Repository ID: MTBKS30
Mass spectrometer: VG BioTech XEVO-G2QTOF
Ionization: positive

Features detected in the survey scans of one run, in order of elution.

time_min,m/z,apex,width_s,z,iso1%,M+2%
5.33,211.128,1.3e2,9,-,-,-
5.35,239.162,3.3e2,6,-,-,-
5.35,147.934,1.2e2,6,-,-,-
5.36,573.146,1.6e2,8,-,-,-
5.36,1217.323,1.5e2,5,-,-,-
5.36,747.112,1.3e2,4,-,-,-
5.36,510.191,1.3e2,3,-,-,-
5.37,650.198,2.4e2,6,-,-,-
5.37,363.109,1.8e2,4,-,-,-
5.38,167.142,2.4e2,2,-,-,-
5.38,650.177,1.9e2,4,-,-,-
5.38,188.955,1.5e2,7,-,-,-
5.39,442.261,2.3e2,2,-,-,-
5.39,449.112,1.3e2,4,-,-,-
5.40,169.979,2.8e2,4,-,-,-
5.40,125.096,1.2e2,3,-,-,-
5.40,649.433,1.4e2,4,-,-,-
5.40,621.188,1.4e2,2,-,-,-
5.41,566.208,3.0e2,2,-,-,-
5.41,494.195,1.5e2,2,-,-,-
5.41,186.952,1.2e2,2,-,-,-
5.41,169.083,1.4e2,4,-,-,-
5.41,102.032,1.1e2,4,-,-,-
5.42,463.198,2.2e2,3,-,-,-
5.42,111.519,1.3e2,5,-,-,-
5.42,171.148,1.4e2,1,-,-,-
5.42,625.163,1.4e2,2,-,-,-
5.42,224.166,1.3e2,4,-,-,-
5.43,153.129,1.7e2,3,-,-,-
5.43,611.161,1.3e2,4,-,-,-
5.43,609.154,1.7e2,1,-,-,-
5.43,195.136,1.4e2,9,-,-,-
5.43,481.220,1.7e2,5,-,-,-
5.44,155.106,2.8e2,14,-,-,-
5.44,186.956,1.9e2,9,-,-,-
5.44,482.220,1.5e2,4,-,-,-
5.44,158.000,1.4e2,2,-,-,-
5.44,553.255,1.3e2,1,-,-,-
5.44,154.990,1.3e2,7,-,-,-
5.44,184.985,1.1e2,4,-,-,-
5.44,130.967,2.6e2,9,-,-,-
5.44,366.020,1.4e2,4,-,-,-
5.45,494.296,3.7e2,2,-,-,-
5.45,293.215,1.4e2,3,-,-,-
5.47,640.208,2.9e2,3,-,-,-
5.47,295.105,2.6e2,4,-,-,-
5.47,608.153,2.3e2,4,-,-,-
5.47,167.144,1.6e2,6,-,-,-
5.47,557.134,1.6e2,3,-,-,-
5.47,495.200,1.2e2,3,-,-,-
5.48,188.953,1.3e2,4,-,-,-
5.49,640.183,2.6e2,5,1,39,-
5.49,137.131,2.4e2,6,-,-,-
5.49,463.195,1.5e2,3,-,-,-
5.49,149.128,1.3e2,5,-,-,-
5.49,611.188,1.1e2,6,-,-,-
5.49,513.224,3.4e2,5,-,-,-
5.49,638.192,2.1e2,5,-,-,-
5.50,249.188,1.3e2,2,-,-,-
5.51,511.195,3.4e2,8,-,-,-
5.51,265.183,1.9e2,3,-,-,-
5.52,163.037,2.4e2,4,-,-,-
5.52,169.087,1.1e2,4,-,-,-
5.52,481.203,1.1e2,7,-,-,-
5.53,1249.286,3.8e2,3,-,-,-
5.53,586.252,1.6e2,4,-,-,-
5.53,720.109,1.4e2,6,-,-,-
5.53,133.099,1.3e2,7,-,-,-
5.54,499.196,3.4e2,7,-,-,-
5.54,765.123,2.3e2,5,-,-,-
5.54,621.212,2.1e2,5,-,-,-
5.54,737.118,1.3e2,6,-,-,-
5.54,171.139,1.3e2,7,-,-,-
5.55,761.126,2.6e2,4,-,-,-
5.55,764.148,2.4e2,2,1,32,37
5.55,139.114,1.5e2,5,-,-,-
5.55,121.102,1.2e2,3,-,-,-
5.56,609.181,1.8e2,7,-,-,-
5.56,109.103,1.2e2,3,-,-,-
5.57,627.139,2.8e2,4,-,-,-
5.57,481.178,1.7e2,9,-,-,-
5.57,483.195,1.2e2,5,-,-,-
5.58,763.141,3.7e2,8,-,-,-
5.58,530.213,2.4e2,6,-,-,-
5.61,139.110,1.5e2,3,-,-,-
5.61,169.123,1.2e2,7,-,-,-
5.62,454.254,1.6e2,1,-,-,-
5.63,529.213,3.6e2,4,-,-,-
5.63,579.194,2.4e2,4,-,-,-
5.63,163.037,1.2e2,1,-,-,-
5.63,157.124,1.2e2,3,-,-,-
5.63,588.250,1.7e2,6,-,-,-
5.63,608.131,1.5e2,2,-,-,-
5.63,89.505,1.4e2,4,-,-,-
5.63,627.168,1.4e2,1,-,-,-
5.64,465.187,2.4e2,1,-,-,-
5.64,674.247,1.7e2,2,-,-,-
5.64,626.149,1.3e2,2,-,-,-
5.64,674.227,3.3e2,2,1,17,-
5.64,139.108,2.5e2,2,-,-,-
5.64,184.986,1.7e2,2,-,-,-
5.65,674.218,2.3e2,1,-,-,-
5.65,186.959,1.7e2,3,-,-,-
5.65,171.990,1.7e2,1,-,-,-
5.65,157.120,2.2e2,3,-,-,-
5.65,239.164,1.4e2,1,-,-,-
5.65,169.977,2.7e2,2,-,-,-
5.65,153.127,1.9e2,11,-,-,-
5.66,609.167,2.6e2,2,-,-,-
5.66,589.266,2.6e2,3,-,-,-
5.66,1289.486,2.1e2,2,-,-,-
5.66,188.198,1.7e2,2,-,-,-
5.66,528.217,3.2e2,1,-,-,-
5.66,967.872,2.4e2,1,-,-,-
5.66,343.285,2.0e2,2,-,-,-
5.66,183.135,1.5e2,5,-,-,-
5.66,163.034,1.2e2,2,-,-,-
5.66,549.161,2.4e2,2,-,-,-
5.66,1290.162,2.3e2,3,-,-,-
5.66,90.504,1.4e2,2,-,-,-
5.66,110.019,3.1e2,5,-,-,-
5.66,1289.521,2.6e2,1,-,-,-
5.66,512.215,2.2e2,2,1,51,-
5.66,1290.506,2.0e2,1,-,-,-
5.66,199.988,1.8e2,4,-,-,-
5.66,188.959,1.7e2,5,-,-,-
5.66,157.999,1.6e2,3,-,-,-
5.66,111.520,1.5e2,6,-,-,-
5.66,130.049,1.4e2,2,-,-,-
5.66,223.985,1.3e2,6,-,-,-
5.67,1289.824,2.7e2,2,-,-,-
5.67,190.956,1.5e2,1,-,-,-
5.67,149.930,1.4e2,2,-,-,-
5.67,130.965,2.9e2,5,-,-,-
5.67,361.089,2.0e2,2,-,-,-
5.67,483.214,1.3e2,3,-,-,-
5.68,183.139,2.0e2,2,-,-,-
5.68,128.946,1.4e2,2,-,-,-
5.68,209.157,1.3e2,1,-,-,-
5.69,491.182,3.0e2,3,-,-,-
5.69,224.163,1.6e2,3,-,-,-
5.69,494.191,1.5e2,2,-,-,-
5.69,481.179,2.9e2,2,-,-,-
5.69,539.199,2.7e2,3,-,-,-
5.69,158.004,1.8e2,3,-,-,-
5.69,171.147,1.6e2,3,-,-,-
5.70,544.215,3.7e2,3,-,-,-
5.70,565.154,3.2e2,4,-,-,-
5.70,492.178,3.1e2,2,-,-,-
5.70,513.201,1.8e2,4,-,-,-
5.70,325.080,1.5e2,2,-,-,-
5.70,705.126,1.2e2,2,-,-,-
5.71,565.142,2.8e2,4,-,-,-
5.71,567.174,2.1e2,3,-,-,-
5.71,540.192,1.9e2,1,-,-,-
5.71,312.572,1.8e2,2,-,-,-
5.71,609.168,1.7e2,2,-,-,-
5.71,169.122,1.5e2,5,-,-,-
5.71,636.339,3.0e2,3,-,-,-
5.71,154.990,1.6e2,4,-,-,-
5.71,325.098,1.5e2,3,-,-,-
5.71,211.134,1.3e2,6,-,-,-
5.72,169.978,2.3e2,5,-,-,-
5.72,595.184,1.9e2,3,-,-,-
5.72,157.125,1.4e2,4,-,-,-
5.73,491.165,2.2e2,2,-,-,-
5.73,139.112,1.8e2,2,-,-,-
5.73,567.149,1.6e2,3,-,-,-
5.73,569.161,1.2e2,3,-,-,-
5.74,606.224,1.4e2,3,-,-,-
5.74,567.238,1.3e2,3,-,-,-
5.74,128.949,2.9e2,3,-,-,-
5.74,169.974,1.3e2,5,-,-,-
5.74,449.192,1.3e2,4,-,-,-
5.75,130.965,3.1e2,5,-,-,-
5.75,483.237,2.5e2,1,1,32,-
5.75,139.988,1.4e2,4,-,-,-
5.75,171.994,1.3e2,7,-,-,-
5.75,547.207,3.0e2,3,-,-,-
5.78,690.215,1.5e2,4,-,-,-
5.78,504.216,1.4e2,3,-,-,-
5.78,483.198,1.2e2,7,-,-,-
5.79,90.506,2.0e2,2,-,-,-
5.79,481.219,1.3e2,3,-,-,-
5.80,169.084,1.9e2,4,-,-,-
5.80,579.192,2.0e2,2,-,-,-
5.80,149.930,1.3e2,5,-,-,-
5.80,148.060,1.2e2,6,-,-,-
5.81,158.957,2.6e2,4,-,-,-
5.81,186.955,2.6e2,2,-,-,-
5.82,128.950,2.3e2,2,-,-,-
5.83,153.129,1.7e2,4,-,-,-
5.83,721.118,1.3e2,9,-,-,-
5.84,745.136,2.6e2,6,-,-,-
5.86,748.137,2.6e2,9,-,-,-
5.86,527.189,2.0e2,6,-,-,-
5.86,503.210,1.7e2,3,-,-,-
5.86,749.152,1.6e2,9,-,-,-
5.86,749.113,1.5e2,8,-,-,-
5.86,265.181,1.5e2,6,-,-,-
